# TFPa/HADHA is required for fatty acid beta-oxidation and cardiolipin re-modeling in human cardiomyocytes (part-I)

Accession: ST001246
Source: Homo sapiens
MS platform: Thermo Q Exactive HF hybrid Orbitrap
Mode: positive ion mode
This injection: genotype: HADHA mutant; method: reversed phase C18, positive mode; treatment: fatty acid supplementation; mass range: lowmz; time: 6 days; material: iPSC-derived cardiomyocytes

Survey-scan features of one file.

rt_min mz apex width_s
9.97 214.0335 2.2e5 4
9.98 893.6995 2.2e5 3
9.98 224.2007 1.8e5 6
9.98 757.6677 1.5e5 5
9.99 877.7253 1.8e6 10
9.99 942.8482 5.8e5 6
9.99 875.7815 3.1e5 6
10.00 957.8662 2.5e5 4
10.00 156.1382 1.6e5 6
10.02 214.1008 7.9e5 10
10.02 135.0837 5.3e5 9
10.02 214.1087 2.0e5 5
10.02 894.7040 1.7e5 4
10.02 695.5738 1.7e5 5
10.03 369.3515 5.7e5 5
10.03 690.6187 3.4e5 4
10.03 716.6336 3.2e5 4
10.03 480.3954 2.3e5 2
10.03 902.7279 1.9e5 4
10.04 217.9677 1.8e5 16
10.04 210.3138 1.6e5 6
10.04 415.2114 1.6e5 3
10.04 216.0945 7.7e5 170
10.04 214.0705 2.6e5 7
10.04 214.1469 2.2e5 6
10.04 184.1445 1.5e5 3
10.05 213.2298 2.2e5 2
10.06 254.8238 2.3e5 10
10.06 196.8651 1.7e5 4
10.07 922.7857 1.7e6 5
10.07 928.7444 4.6e5 4
10.07 1000.8330 4.5e5 4
10.07 992.8623 2.2e5 3
10.07 218.0844 1.9e5 10
10.07 537.3943 1.7e5 4
10.07 808.7380 1.5e5 5
10.08 948.8013 1.8e6 5
10.08 211.1935 1.1e6 70
10.08 225.2092 8.0e5 79
10.08 979.7716 4.0e5 4
